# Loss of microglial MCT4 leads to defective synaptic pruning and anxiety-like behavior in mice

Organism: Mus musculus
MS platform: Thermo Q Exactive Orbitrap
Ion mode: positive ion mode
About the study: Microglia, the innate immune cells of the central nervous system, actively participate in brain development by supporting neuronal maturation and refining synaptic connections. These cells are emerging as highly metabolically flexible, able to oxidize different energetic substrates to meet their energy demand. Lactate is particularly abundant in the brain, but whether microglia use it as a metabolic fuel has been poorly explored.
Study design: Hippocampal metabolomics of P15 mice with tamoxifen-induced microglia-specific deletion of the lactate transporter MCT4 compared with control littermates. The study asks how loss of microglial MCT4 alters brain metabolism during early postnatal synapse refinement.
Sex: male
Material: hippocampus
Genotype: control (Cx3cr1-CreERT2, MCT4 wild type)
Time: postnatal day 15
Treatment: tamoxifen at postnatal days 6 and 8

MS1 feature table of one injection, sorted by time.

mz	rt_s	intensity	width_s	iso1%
108.023	231	5.1e5	7	-
150.996	231	4.9e5	8	-
247.943	231	4.4e5	5	-
170.961	231	3.9e5	5	-
168.999	231	3.3e5	5	-
193.504	231	3.1e5	3	-
123.551	231	2.5e5	5	-
197.001	231	2.5e5	7	-
217.979	231	2.5e5	5	-
398.762	231	2.2e5	3	-
194.975	231	2.0e5	7	-
255.944	231	1.9e5	4	-
93.504	231	1.7e5	3	-
125.038	231	1.4e5	5	-
116.107	231	1.3e5	5	-
184.037	231	1.1e5	4	-
310.855	231	1.0e5	3	-
282.910	231	1.7e5	8	-
109.516	231	8.5e4	8	-
119.014	231	2.5e5	9	-
224.988	231	2.0e5	4	-
193.989	231	1.5e5	9	-
184.485	231	1.3e5	3	-
192.062	231	1.1e5	4	-
196.994	231	1.1e5	10	-
117.066	231	1.1e5	22	-
186.987	231	9.3e4	9	-
173.030	232	5.9e5	9	-
124.957	232	3.7e5	10	-
102.029	232	2.7e5	1	-
166.004	232	1.4e5	5	-
182.962	232	1.2e5	9	-
221.994	232	1.1e5	4	-
219.976	232	7.3e4	2	-
156.997	232	6.6e4	4	-
139.023	232	1.7e5	7	-
122.542	232	9.9e4	4	-
195.025	232	8.3e4	6	-
117.025	232	6.9e4	3	-
111.538	232	8.8e4	3	-
102.066	233	1.6e5	7	-
132.004	233	1.1e5	3	-
155.003	233	1.1e5	2	-
201.991	233	8.1e4	2	-
225.987	233	7.8e4	6	-
150.506	233	1.1e5	7	-
127.045	233	9.8e4	12	-
220.935	233	7.3e4	3	-
82.022	234	4.6e5	1	-
133.033	234	2.7e5	2	-
131.024	234	1.1e5	3	-
125.045	234	8.7e4	5	-
110.035	234	7.0e4	14	-
100.957	234	5.7e4	4	-
94.546	234	2.3e5	3	-
134.081	234	9.3e4	8	-
116.071	234	5.1e4	2	-
122.553	235	1.2e5	3	-
103.034	235	8.5e4	5	-
155.004	235	7.5e4	5	-
111.523	235	5.4e4	3	-
91.007	235	4.9e5	2	-
188.458	235	5.2e4	4	-
154.975	236	6.5e4	3	-
192.062	236	5.0e4	3	-
115.964	236	4.1e5	9	-
172.038	236	1.2e5	4	-
168.484	236	9.3e4	3	-
124.040	236	7.4e4	20	-
125.964	236	6.9e4	3	-
105.954	236	6.4e4	2	-
230.962	236	4.7e4	2	-
131.011	236	4.5e4	4	-
92.504	237	5.4e4	3	-
154.984	237	5.1e5	7	-
111.016	237	8.2e4	3	-
106.046	237	6.9e4	3	-
100.513	237	6.2e4	2	-
249.939	237	6.0e4	2	-
156.985	237	5.6e4	10	-
72.081	237	5.4e4	2	-
99.987	237	5.3e4	4	-
109.925	237	4.9e4	3	-
294.000	237	1.7e5	15	-
154.985	238	4.3e5	2	-
159.006	238	1.2e5	6	-
196.040	238	9.8e4	16	-
291.998	238	8.2e4	14	-
221.017	238	7.8e4	16	-
181.503	238	5.7e4	4	-
169.017	238	5.2e4	4	-
154.997	238	5.1e5	13	-
212.012	238	2.9e5	19	-
72.937	238	2.3e5	4	-
154.999	238	2.2e5	12	-
142.027	238	1.2e5	17	-
176.499	238	1.1e5	6	-
126.537	238	7.7e4	1	-
156.508	238	7.6e4	3	-
155.012	238	6.9e4	4	-
226.050	238	6.8e4	3	-
85.067	238	9.6e4	3	-
151.006	238	3.8e5	11	14
194.118	238	2.3e5	11	-
94.547	238	1.4e5	5	-
139.012	238	1.3e5	7	-
202.016	238	4.6e4	3	-
82.022	239	3.3e5	4	-
207.985	239	3.1e5	21	-
77.043	239	6.8e4	9	-
173.078	239	5.1e4	2	-
139.024	239	1.3e5	6	-
84.067	239	1.1e5	8	-
155.001	239	9.8e4	14	-
122.552	239	8.7e4	3	-
175.954	239	8.2e4	3	-
230.962	239	6.7e4	4	-
200.985	239	6.3e4	3	-
164.136	239	5.0e4	2	-
650.783	240	7.5e4	3	-
155.013	240	7.9e4	3	-
125.964	240	6.0e4	5	-
82.022	240	2.6e5	1	-
144.043	240	1.8e5	22	-
111.537	240	1.2e5	10	-
113.960	240	1.1e5	14	-
127.023	240	7.1e4	3	-
124.059	240	6.5e4	8	-
247.965	240	5.6e4	4	-
90.008	241	5.4e5	5	-
292.999	241	8.4e4	12	-
124.041	241	6.9e4	12	-
282.910	241	6.3e4	4	-
112.520	241	2.7e5	6	-
118.065	241	3.8e4	3	-
250.972	241	4.8e4	4	-
82.022	242	2.9e5	2	-
173.078	242	6.1e4	6	-
169.002	242	5.9e4	2	-
89.060	242	5.5e4	2	-
103.034	242	6.3e4	12	-
243.017	243	7.0e4	7	-
101.060	243	4.9e4	2	-
275.960	243	9.1e4	18	-
99.081	243	4.8e4	7	-
88.509	243	4.9e5	3	-
94.547	243	1.4e5	7	-
170.981	243	1.2e5	4	-
114.517	243	6.7e4	10	-
214.987	243	6.0e4	3	-
188.979	243	5.9e4	6	-
87.004	243	5.7e4	6	-
169.017	243	5.3e4	5	-
130.050	243	5.1e4	5	-
154.984	244	4.0e5	7	-
154.985	244	3.9e5	4	-
115.964	244	3.6e5	4	-
85.067	244	8.0e4	5	-
260.011	244	7.7e4	11	-
113.960	244	7.5e4	4	-
235.031	244	5.8e4	8	-
172.996	244	5.6e4	2	-
73.065	244	5.2e4	5	-
161.050	244	9.3e4	20	-
167.006	244	9.1e4	12	-
147.984	244	8.0e4	20	-
181.029	244	7.7e4	12	-
154.977	244	7.4e4	4	-
231.971	244	7.3e4	18	-
122.552	244	7.3e4	3	-
182.974	244	6.3e4	8	-
199.001	244	6.3e4	3	-
123.551	244	5.8e4	3	-
119.037	244	1.3e5	7	-
355.876	244	1.1e5	7	-
325.920	244	4.8e4	4	-
166.999	244	4.3e4	3	-
189.980	245	1.5e5	14	-
139.013	245	9.1e4	6	-
167.982	245	1.7e5	11	-
99.514	245	4.9e4	4	-
131.012	245	4.7e4	6	-
186.987	245	4.1e4	3	-
112.956	246	7.1e4	11	-
128.071	246	6.0e4	5	-
112.986	246	4.2e4	4	-
68.993	246	6.0e5	3	-
88.509	246	5.1e5	3	-
130.509	246	2.5e5	9	-
168.484	246	2.3e5	7	-
170.981	246	1.1e5	11	-
98.515	246	8.3e4	2	-
199.996	246	7.6e4	6	-
139.024	246	6.9e4	3	-
144.102	246	6.3e4	1	-
155.004	246	5.3e4	3	-
388.844	246	5.3e4	3	-
144.024	246	4.9e4	2	-
90.009	246	5.2e5	7	-
115.964	246	3.2e5	2	-
